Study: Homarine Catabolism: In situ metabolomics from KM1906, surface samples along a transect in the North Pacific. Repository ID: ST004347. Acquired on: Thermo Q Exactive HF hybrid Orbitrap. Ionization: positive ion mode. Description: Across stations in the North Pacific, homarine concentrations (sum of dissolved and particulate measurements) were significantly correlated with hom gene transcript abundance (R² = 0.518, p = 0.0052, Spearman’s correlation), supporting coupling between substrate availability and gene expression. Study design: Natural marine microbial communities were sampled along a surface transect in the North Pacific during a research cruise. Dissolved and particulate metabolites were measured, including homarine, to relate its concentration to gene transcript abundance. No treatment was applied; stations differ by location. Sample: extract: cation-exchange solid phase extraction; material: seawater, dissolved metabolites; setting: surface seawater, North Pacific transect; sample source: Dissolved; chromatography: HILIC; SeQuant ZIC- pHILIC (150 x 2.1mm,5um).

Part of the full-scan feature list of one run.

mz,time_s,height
289.176,539,1.9e4
125.096,539,1.9e4
136.062,539,1.9e4
183.040,539,1.8e4
137.071,539,1.6e4
294.032,540,4.4e4
188.128,540,3.3e4
184.060,540,3.1e4
230.916,540,2.8e4
128.107,540,2.4e4
139.112,540,2.2e4
202.022,540,2.1e4
230.085,540,1.8e4
284.295,540,1.7e4
116.053,540,1.7e4
292.035,541,1.0e5
213.059,541,3.9e4
292.060,541,2.4e4
211.108,541,2.2e4
190.050,542,9.1e4
109.076,542,3.4e4
536.166,542,3.2e4
115.087,542,1.7e4
170.118,542,1.7e4
85.051,543,2.5e4
172.039,543,2.2e4
148.034,544,4.2e4
282.994,544,3.5e4
204.087,544,3.0e4
142.050,544,2.8e4
198.185,544,2.7e4
73.065,544,2.4e4
72.045,544,2.1e4
194.048,544,2.0e4
133.105,544,1.6e4
233.056,545,4.6e4
82.066,545,2.5e4
204.123,545,1.7e4
170.154,545,1.7e4
722.016,545,3.5e4
145.097,545,3.2e4
294.076,545,2.8e4
105.068,545,1.8e4
185.117,545,1.7e4
343.154,545,1.7e4
144.081,545,1.6e4
167.078,547,2.9e4
243.207,547,1.9e4
164.141,547,1.9e4
220.030,547,1.9e4
715.064,547,9.2e4
113.043,547,8.7e4
718.023,547,6.6e4
720.019,547,6.2e4
349.994,547,5.6e4
717.061,547,5.1e4
709.073,547,4.8e4
226.107,547,4.4e4
722.978,547,3.4e4
724.975,547,2.5e4
714.028,547,2.5e4
173.092,547,2.5e4
122.060,547,2.4e4
171.102,547,2.3e4
226.045,547,2.2e4
213.094,547,2.2e4
205.061,547,2.1e4
128.071,547,2.0e4
257.056,547,1.9e4
147.044,547,1.8e4
143.107,547,1.7e4
124.039,548,1.1e5
713.067,548,1.0e5
244.060,548,9.2e4
711.070,548,7.7e4
366.051,548,7.2e4
258.040,548,3.8e4
411.109,548,3.1e4
378.905,548,2.4e4
135.055,548,2.3e4
520.355,548,2.3e4
229.061,548,2.2e4
160.034,548,2.1e4
743.095,548,2.0e4
284.099,548,1.8e4
139.075,548,1.7e4
371.327,548,1.6e4
144.077,548,1.6e4
373.095,549,8.5e4
158.118,549,7.4e4
716.026,549,5.0e4
418.153,549,4.7e4
201.092,549,3.3e4
124.112,549,2.9e4
71.069,549,2.8e4
741.099,549,2.3e4
719.058,549,2.3e4
720.981,549,2.2e4
372.089,549,2.1e4
265.177,550,1.0e5
76.103,550,9.2e4
198.011,550,2.9e4
183.084,550,2.6e4
230.084,550,2.0e4
180.029,550,2.0e4
117.067,550,1.9e4
198.112,550,1.8e4
129.091,550,1.7e4
165.055,551,4.3e4
120.096,551,4.2e4
180.040,551,3.6e4
246.098,551,3.5e4
194.045,551,3.3e4
75.097,551,2.9e4
340.348,551,2.0e4
115.076,551,2.0e4
518.802,551,1.7e4
169.058,552,8.4e4
97.017,552,8.2e4
136.076,552,6.1e4
191.040,552,5.8e4
257.153,552,5.8e4
216.095,552,4.2e4
351.991,552,3.6e4
123.044,552,3.0e4
126.053,552,2.7e4
142.004,552,2.0e4
286.117,552,2.0e4
254.823,552,2.0e4
304.248,553,2.7e4
152.057,553,2.6e4
162.076,553,2.4e4
126.066,553,2.3e4
160.023,553,2.3e4
198.089,553,2.1e4
227.102,553,2.0e4
184.133,553,1.9e4
574.853,553,1.8e4
225.054,553,1.7e4
119.049,553,1.7e4
262.143,553,1.7e4
207.040,554,5.4e4
202.107,554,2.8e4
180.087,554,2.5e4
98.060,554,2.4e4
156.984,554,2.3e4
206.045,554,1.9e4
138.906,555,5.2e4
192.123,555,2.3e4
193.134,555,2.0e4
196.865,556,3.1e4
256.821,556,3.1e4
205.993,556,2.4e4
140.903,557,3.4e4
456.883,557,3.2e4
407.953,557,2.7e4
111.081,557,2.1e4
96.922,558,3.4e4
329.057,558,2.4e4
144.065,558,2.0e4
113.060,558,2.0e4
125.096,558,1.8e4
252.144,559,3.4e4
174.993,559,2.6e4
217.118,559,2.0e4
194.103,559,1.9e4
121.975,560,2.6e4
186.112,560,2.5e4
202.144,560,2.0e4
416.216,560,1.9e4
140.959,560,7.2e4
234.133,560,4.7e4
198.862,560,3.9e4
186.196,560,2.5e4
409.950,560,2.4e4
270.119,560,1.8e4
266.181,560,1.6e4
232.060,562,6.0e4
189.123,562,5.1e4
177.058,562,4.7e4
458.846,562,3.3e4
188.948,562,2.2e4
69.045,562,2.0e4
107.073,562,2.0e4
146.000,563,6.7e4
115.050,563,4.2e4
285.200,563,1.9e4
146.064,563,5.8e4
244.118,563,5.7e4
276.895,563,3.7e4
270.039,563,3.4e4
133.061,563,3.0e4
213.160,563,2.4e4
420.332,563,2.3e4
75.094,563,2.3e4
217.061,563,2.2e4
151.112,563,2.0e4
353.936,563,2.0e4
547.915,563,1.7e4
157.170,563,1.7e4
476.857,563,1.6e4
211.096,563,1.6e4
151.096,564,2.1e4
149.117,564,2.1e4
172.133,564,2.0e4
90.055,565,2.6e4
106.065,565,2.1e4
182.045,565,2.0e4
414.839,565,1.7e4
159.030,566,3.2e4
147.997,566,2.7e4
206.102,566,2.2e4
445.165,566,2.0e4
73.085,566,1.9e4
193.134,566,1.9e4
473.897,566,1.8e4
142.086,566,1.7e4
114.066,566,1.6e4
283.071,567,2.3e4
96.033,567,2.0e4
117.066,567,1.7e4
138.055,570,5.0e4
227.262,570,2.6e4
257.056,570,2.0e4
162.076,570,1.9e4
198.149,570,1.9e4
162.066,570,1.8e4
234.185,571,3.6e4
193.095,571,2.9e4
163.050,571,2.7e4
92.071,571,2.1e4
132.497,571,1.8e4
369.135,571,1.8e4
130.159,572,1.1e5
131.709,572,1.6e4
155.118,572,1.6e4
124.100,572,1.6e4
133.099,573,6.1e4
202.180,573,2.2e4
191.147,573,1.7e4
256.059,574,2.7e4
194.103,574,1.9e4
222.950,574,1.7e4
208.934,574,3.7e4
155.107,574,2.7e4
208.118,574,2.4e4
116.127,574,2.3e4
251.223,574,1.9e4
398.914,574,1.8e4
136.021,575,7.4e4
191.164,575,3.1e4
402.884,575,2.6e4
360.180,575,2.3e4
157.170,575,2.0e4
141.051,575,2.0e4
343.154,575,1.6e4
247.049,576,3.5e4
106.075,576,1.7e4
146.980,577,9.3e4
151.042,577,3.6e4
200.968,577,2.5e4
171.076,577,2.1e4
445.165,577,2.0e4
384.358,577,1.9e4
438.829,577,1.9e4
332.185,577,1.8e4
180.102,577,1.7e4
167.045,578,3.1e4
158.081,578,2.6e4
207.028,578,2.5e4
199.054,578,2.4e4
71.050,578,2.2e4
124.100,578,2.1e4
356.279,578,2.1e4
205.061,578,2.0e4
185.117,578,1.9e4
117.102,578,1.9e4
140.107,578,1.8e4
128.107,578,1.8e4
209.013,578,1.7e4
60.058,579,5.6e4
210.017,579,4.0e4
74.024,579,2.2e4
456.883,579,2.1e4
357.098,579,1.8e4
268.060,579,1.6e4
141.113,580,7.0e4
160.097,580,6.9e4
102.055,580,3.7e4
126.053,580,2.5e4
202.144,580,1.9e4
115.076,580,1.7e4
103.131,580,1.7e4
140.037,580,1.6e4
151.061,581,6.4e4
149.027,581,4.2e4
148.043,581,2.3e4
111.081,581,2.1e4
66.034,581,1.6e4
253.028,582,2.8e4
139.112,582,2.6e4
211.097,582,2.2e4
318.939,582,2.1e4
170.072,582,2.0e4
250.128,582,2.0e4
209.153,582,1.9e4
196.975,583,2.3e4
170.154,584,1.7e4
475.894,585,2.7e4
182.048,585,2.3e4
294.972,585,2.3e4
229.118,585,2.3e4
113.060,585,1.7e4
400.974,586,3.1e4
77.039,586,3.5e4
227.259,586,3.3e4
304.248,586,3.2e4
188.092,586,2.6e4
105.070,586,2.5e4
178.123,586,2.3e4
390.964,586,2.1e4
99.045,586,2.0e4
125.038,586,1.9e4
78.956,586,1.9e4
422.956,586,1.9e4
176.128,586,1.8e4
473.897,587,3.0e4
181.122,587,2.3e4
128.057,587,2.2e4
126.053,587,2.2e4
84.045,587,1.8e4
88.022,587,1.7e4
112.087,588,3.8e4
228.123,588,3.0e4
141.091,588,2.7e4
143.107,588,2.6e4
165.018,588,2.3e4
186.185,588,2.1e4
131.053,588,2.0e4
270.040,588,1.9e4
369.135,588,1.7e4
63.027,589,7.9e4
91.055,589,7.3e4
182.081,589,4.6e4
206.140,589,4.0e4
136.021,590,9.3e4
187.144,590,6.6e4
224.113,590,4.0e4
234.918,590,2.9e4
357.880,590,2.7e4
242.045,590,2.4e4
109.076,590,2.0e4
117.139,590,1.8e4
165.114,591,9.1e4
178.107,591,8.3e4
191.040,591,5.3e4
279.903,591,3.6e4
162.984,591,3.3e4
182.045,591,3.1e4
117.066,591,2.9e4
86.097,591,2.7e4
163.110,591,2.5e4
256.059,591,2.5e4
73.065,591,2.3e4
73.029,591,2.2e4
125.082,591,2.0e4
196.060,592,5.9e4
147.113,592,4.0e4
438.829,592,2.9e4
110.060,592,2.8e4
213.094,592,2.8e4
223.035,592,2.5e4
148.080,592,2.5e4
332.185,592,1.7e4
111.067,593,4.8e4
175.108,593,4.0e4
172.097,593,3.9e4
227.257,593,3.2e4
212.033,593,2.9e4
73.085,593,2.3e4
131.082,593,2.1e4
128.107,593,1.9e4
123.907,593,1.8e4
73.077,594,5.8e4
181.069,594,5.2e4
382.130,594,3.5e4
138.066,594,2.8e4
174.998,594,1.7e4
165.027,595,6.1e4
191.073,595,5.3e4
144.102,595,3.9e4
84.058,595,3.8e4
66.034,595,2.4e4
123.055,595,2.2e4
88.040,596,5.5e4
91.051,596,3.9e4
574.852,596,2.1e4
87.045,596,2.0e4
123.976,596,1.8e4
131.070,596,1.1e5
